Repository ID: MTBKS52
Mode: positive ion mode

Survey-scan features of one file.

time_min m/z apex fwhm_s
16.14 184.989 4.2e1 9
16.14 567.574 4.1e1 10
16.14 617.575 2.7e1 8
16.14 601.548 2.5e1 4
16.14 519.463 1.7e1 9
16.14 517.463 1.2e1 4
16.15 574.535 4.6e1 14
16.15 656.610 3.8e1 2
16.15 556.596 2.3e1 6
16.16 680.712 3.1e1 6
16.16 273.174 3.1e1 8
16.16 633.624 2.6e1 4
16.16 520.485 2.5e1 8
16.16 758.758 1.6e1 5
16.17 562.537 4.3e1 5
16.17 675.675 3.1e1 7
16.17 537.528 2.9e1 6
16.17 710.660 1.7e1 4
16.17 223.991 1.6e1 3
16.17 112.086 1.4e1 7
16.17 170.100 1.4e1 9
16.17 384.354 1.3e1 4
16.18 609.618 4.1e1 9
16.18 548.519 4.1e1 7
16.18 658.630 3.8e1 6
16.18 577.555 3.7e1 6
16.18 526.547 2.7e1 4
16.19 635.623 3.2e1 7
16.19 665.663 2.4e1 4
16.19 640.658 2.4e1 3
16.19 561.523 2.4e1 6
16.19 715.210 1.3e1 8
16.19 505.446 1.3e1 5
16.19 141.994 1.3e1 3
16.19 624.641 4.6e1 4
16.19 619.598 4.3e1 11
16.19 526.537 4.2e1 10
16.19 663.643 2.9e1 7
16.19 631.594 2.9e1 3
16.19 670.625 2.5e1 6
16.19 656.626 2.4e1 3
16.19 481.440 1.3e1 5
16.20 646.624 4.9e1 4
16.20 664.669 3.6e1 7
16.20 579.577 3.6e1 3
16.20 595.601 3.5e1 6
16.20 522.493 3.5e1 4
16.20 675.650 2.5e1 4
16.20 559.505 2.3e1 8
16.20 570.597 2.1e1 3
16.20 511.517 1.4e1 4
16.20 516.441 1.2e1 7
16.21 102.126 2.6e1 4
16.21 141.977 2.3e1 5
16.21 518.473 1.9e1 5
16.21 571.613 1.7e1 5
16.21 726.697 1.3e1 3
16.21 101.509 9.1e0 7
16.22 662.653 4.6e1 12
16.22 536.527 4.4e1 11
16.22 633.610 3.5e1 3
16.22 551.525 2.9e1 6
16.22 569.594 2.8e1 4
16.22 532.477 2.6e1 5
16.22 571.481 2.1e1 3
16.22 217.112 1.3e1 6
16.23 658.620 3.8e1 8
16.23 146.980 3.2e1 5
16.23 406.332 2.8e1 4
16.23 700.665 2.5e1 6
16.23 142.993 1.4e1 8
16.24 136.029 3.0e1 6
16.24 534.506 3.0e1 6
16.24 470.469 1.3e1 2
16.24 149.027 1.1e1 4
16.24 593.588 4.7e1 11
16.24 644.612 4.5e1 6
16.24 243.889 2.9e1 6
16.24 692.711 2.7e1 6
16.24 506.463 2.0e1 5
16.24 157.087 1.5e1 8
16.24 452.409 1.1e1 7
16.24 754.731 1.0e1 4
16.24 384.350 1.0e1 6
16.25 595.591 4.1e1 9
16.25 551.540 3.5e1 16
16.25 688.673 3.1e1 10
16.25 651.658 2.8e1 5
16.25 182.195 2.7e1 8
16.25 413.282 2.4e1 3
16.25 671.617 1.7e1 5
16.25 454.439 1.1e1 5
16.25 129.994 8.1e0 6
16.26 633.156 3.7e1 3
16.26 637.648 3.5e1 8
16.26 649.623 3.3e1 3
16.26 560.513 3.0e1 6
16.26 584.614 2.6e1 8
16.26 539.548 2.2e1 3
16.26 698.675 1.9e1 4
16.26 158.965 7.1e0 4
16.27 623.631 3.6e1 5
16.27 575.524 3.0e1 7
16.27 141.986 1.7e1 5
16.27 112.520 1.1e1 8
16.27 453.798 1.0e1 8
16.27 142.989 7.1e0 3
16.28 573.511 2.7e1 8
16.28 684.641 2.1e1 5
16.28 170.098 1.2e1 5
16.28 173.078 8.1e0 3
16.29 702.674 3.0e1 8
16.29 586.532 2.5e1 8
16.29 541.546 2.3e1 9
16.29 572.501 2.2e1 5
16.29 503.429 1.6e1 5
16.29 613.555 2.2e1 6
16.29 501.389 1.1e1 6
16.30 624.641 4.5e1 5
16.30 653.633 3.1e1 4
16.30 539.537 3.0e1 3
16.30 560.520 2.8e1 5
16.30 507.467 1.7e1 4
16.30 495.477 1.6e1 3
16.30 484.491 1.5e1 3
16.31 565.555 4.1e1 12
16.31 603.568 4.1e1 12
16.31 678.693 3.5e1 4
16.31 510.508 2.8e1 7
16.31 651.670 2.3e1 4
16.31 556.584 1.9e1 5
16.31 113.014 1.2e1 4
16.32 338.351 4.9e1 3
16.32 523.502 2.7e1 8
16.32 583.605 2.4e1 4
16.32 673.641 2.2e1 6
16.33 666.677 3.9e1 7
16.33 567.563 3.8e1 8
16.33 574.527 3.3e1 6
16.33 637.637 3.2e1 4
16.33 641.580 1.7e1 6
16.34 548.521 4.2e1 12
16.34 652.674 3.9e1 3
16.34 676.682 3.7e1 15
16.34 643.593 2.1e1 4
16.34 525.510 2.1e1 5
16.34 728.695 1.8e1 7
16.34 732.748 1.5e1 5
16.34 171.147 1.3e1 8
16.34 102.098 1.2e1 4
16.34 543.581 1.2e1 8
16.34 129.993 8.1e0 3
16.35 662.658 3.9e1 14
16.35 577.542 3.6e1 7
16.35 663.661 3.3e1 7
16.35 533.482 2.7e1 6
16.35 572.525 2.3e1 5
16.35 520.485 2.1e1 6
16.35 514.536 2.0e1 3
16.35 542.571 1.8e1 7
16.35 928.242 9.3e0 4
16.35 524.515 4.4e1 9
16.35 243.894 3.3e1 7
16.35 575.537 3.3e1 10
16.35 690.688 3.0e1 9
16.35 571.504 2.9e1 6
16.35 532.487 2.4e1 10
16.35 689.660 2.2e1 6
16.35 506.474 1.9e1 6
16.35 468.458 1.1e1 4
16.36 581.585 3.8e1 6
16.36 602.565 3.4e1 8
16.36 586.523 2.9e1 5
16.36 184.988 2.9e1 10
16.36 406.331 2.4e1 5
16.36 528.550 1.4e1 5
16.37 607.590 3.6e1 7
16.37 583.589 3.0e1 6
16.37 702.668 2.7e1 6
16.37 598.523 2.5e1 5
16.37 700.689 1.9e1 4
16.37 497.479 1.9e1 4
16.38 638.656 4.1e1 4
16.38 672.637 3.1e1 4
16.38 143.963 2.9e1 3
16.38 339.352 1.6e1 9
16.39 582.590 4.8e1 12
16.39 540.555 3.9e1 10
16.39 617.586 3.6e1 8
16.39 600.548 3.1e1 9
16.39 654.609 3.1e1 3
16.39 519.466 2.5e1 6
16.40 644.606 3.9e1 6
16.40 837.605 1.3e1 3
16.40 512.513 3.0e1 4
16.40 642.590 2.7e1 5
16.40 585.523 2.5e1 4
16.40 514.544 1.4e1 4
16.40 453.398 5.1e0 4
16.41 526.535 3.9e1 19
16.41 574.536 3.0e1 4
16.41 182.195 2.8e1 4
16.41 535.499 2.5e1 6
16.41 143.966 2.5e1 2
16.41 140.997 2.1e1 15
16.41 493.455 1.7e1 4
16.41 711.643 1.4e1 4
16.42 603.570 3.6e1 5
16.42 496.496 2.4e1 6
16.42 597.616 2.1e1 9
16.43 522.502 3.8e1 23
16.43 647.641 2.5e1 4
16.43 542.562 2.2e1 4
16.43 675.653 2.2e1 5
16.43 734.727 1.6e1 6
16.43 598.533 1.5e1 4
16.43 112.519 1.0e1 5
16.44 644.618 3.7e1 5
16.44 561.512 3.1e1 3
16.44 702.696 2.3e1 3
16.44 728.675 1.5e1 4
16.45 591.566 4.3e1 15
16.45 103.958 2.9e1 39
16.46 565.557 3.1e1 4
16.46 678.687 3.0e1 4
16.46 547.500 2.8e1 6
16.46 559.502 1.8e1 4
16.46 716.709 1.8e1 4
16.46 399.317 9.1e0 4
16.46 124.086 9.1e0 6
16.46 549.525 2.9e1 5
16.46 512.524 2.7e1 8
16.46 700.664 2.4e1 5
16.46 692.712 2.2e1 5
16.46 136.022 2.0e1 3
16.46 698.646 1.9e1 11
16.46 111.524 1.2e1 8
16.46 515.398 1.0e1 5
16.46 627.214 8.1e0 3
16.47 658.616 3.7e1 9
16.47 143.962 3.1e1 8
16.47 633.617 2.8e1 3
16.47 601.551 2.4e1 10
16.47 670.636 2.1e1 4
16.47 544.478 1.6e1 3
16.47 497.498 1.5e1 4
16.47 141.960 1.4e1 4
16.48 554.565 4.9e1 3
16.48 273.174 2.6e1 9
16.48 506.471 2.2e1 3
16.48 639.204 2.1e1 6
16.48 625.659 2.1e1 10
16.48 509.494 1.9e1 4
16.48 557.478 1.7e1 7
16.48 541.567 1.5e1 6
16.48 654.685 1.4e1 5
16.49 494.466 1.9e1 13
16.50 624.639 4.0e1 8
16.50 638.658 3.0e1 4
16.50 215.130 1.4e1 3
16.50 927.239 1.1e1 4
16.51 538.545 4.5e1 3
16.51 623.625 3.0e1 3
16.51 406.332 2.4e1 6
16.51 570.594 2.4e1 5
16.51 533.492 1.6e1 3
16.51 443.343 1.3e1 4
16.51 477.418 1.0e1 5
16.51 607.596 3.6e1 8
16.51 559.486 2.3e1 5
16.51 733.725 1.2e1 4
16.52 617.574 4.1e1 7
16.52 630.597 4.0e1 10
16.52 540.541 3.7e1 5
16.52 652.663 3.5e1 4
16.52 588.555 3.3e1 4
16.52 112.019 3.2e1 6
16.52 600.546 2.7e1 10
16.52 705.714 1.7e1 4
16.52 537.517 1.7e1 4
16.53 648.653 3.7e1 5
16.53 524.508 2.5e1 4
16.53 520.481 2.1e1 6
16.53 465.412 1.1e1 5
16.53 481.449 1.1e1 3
16.54 622.622 4.8e1 5
16.54 577.544 3.6e1 5
16.54 581.585 3.1e1 5
16.54 603.569 3.0e1 12
16.54 546.496 2.2e1 3
16.54 611.638 2.0e1 2
16.54 501.407 1.1e1 4
16.54 478.440 1.0e1 3
16.55 146.984 4.3e1 18
16.55 690.697 2.8e1 10
16.55 657.613 2.5e1 4
16.55 640.582 2.1e1 5
16.55 542.582 1.8e1 6
16.55 105.955 1.4e1 4
16.56 610.198 4.4e1 3
16.56 591.560 3.6e1 8
16.56 672.655 2.8e1 6
16.56 586.534 2.1e1 15
16.56 716.701 2.1e1 7
16.56 601.550 2.0e1 4
16.56 257.137 9.1e0 4
16.57 568.578 4.9e1 5
16.57 540.553 3.4e1 6
16.57 523.507 2.9e1 8
16.57 505.444 1.4e1 5
16.57 757.708 1.3e1 3
16.57 621.614 3.9e1 20
16.57 583.601 2.2e1 12
16.57 587.532 2.1e1 3
16.57 541.543 1.6e1 5
16.57 495.464 1.6e1 3
16.57 490.450 1.0e1 5
16.57 145.959 9.1e0 7
16.58 619.581 2.9e1 7
16.58 629.577 2.5e1 4
16.58 535.496 2.5e1 8
16.58 519.462 1.9e1 5
16.58 611.530 1.4e1 4
16.58 532.496 1.3e1 4
16.58 554.448 8.4e0 3
16.59 646.628 4.3e1 9
16.59 564.558 4.1e1 5
16.59 692.684 2.8e1 4
16.59 510.505 2.5e1 4
16.59 507.466 2.0e1 7
16.59 158.969 1.0e1 10
16.60 632.612 4.8e1 4
16.60 102.130 4.2e1 30
16.60 636.655 4.0e1 4
16.60 512.519 2.1e1 5
16.60 697.613 1.3e1 4
16.60 124.085 9.4e0 11
16.60 399.303 9.1e0 6
16.61 624.624 3.6e1 6
16.61 600.536 2.3e1 4
16.61 645.621 2.1e1 4
16.61 710.666 1.7e1 6
16.61 544.484 1.6e1 5
16.61 726.690 1.4e1 8
16.61 129.990 1.3e1 7
16.62 616.576 4.3e1 14
16.62 593.569 3.8e1 4
16.62 573.505 2.9e1 5
16.62 551.529 2.7e1 7
16.62 560.520 2.6e1 6
16.62 547.509 2.2e1 9
16.62 112.089 1.9e1 6
16.62 730.703 1.8e1 5
16.62 184.987 1.7e1 4
16.62 143.961 1.6e1 4
16.62 250.183 1.3e1 5
16.62 355.286 9.1e0 5
16.62 576.547 3.9e1 7
16.62 527.546 1.5e1 5
16.63 596.616 4.5e1 20
16.63 581.573 3.2e1 5
16.63 587.519 2.4e1 8
16.63 136.028 2.2e1 4
16.63 706.696 2.2e1 5
16.63 691.644 2.1e1 5
16.63 719.720 1.9e1 3
16.64 552.552 4.4e1 4
16.64 609.618 3.6e1 3
16.64 136.024 2.5e1 4
16.64 529.447 1.4e1 4
16.64 492.469 1.2e1 5
16.64 359.253 1.1e1 6
16.64 140.994 9.6e0 3
16.65 167.034 4.8e1 3
16.65 636.642 3.6e1 5
16.65 506.474 1.7e1 3
16.66 157.086 9.1e0 3
16.67 540.542 3.0e1 4
16.67 663.656 2.3e1 3
16.67 722.736 1.4e1 4
16.67 100.510 1.2e1 7
16.68 662.670 3.7e1 6
16.68 624.646 3.2e1 3
16.68 492.458 1.4e1 7
16.68 565.543 3.0e1 5
16.68 182.193 2.9e1 18
16.68 569.592 2.0e1 6
16.68 637.654 2.0e1 4
16.68 542.566 1.8e1 4
16.68 525.524 1.7e1 2
16.68 527.536 1.2e1 2
16.69 592.583 4.7e1 4
16.69 536.532 2.6e1 4
16.69 623.622 2.6e1 5
16.69 416.374 2.5e1 4
16.69 443.356 9.1e0 4
16.69 116.113 6.1e0 4
16.70 552.546 4.2e1 4
16.70 629.572 3.0e1 5
16.70 617.588 2.5e1 3
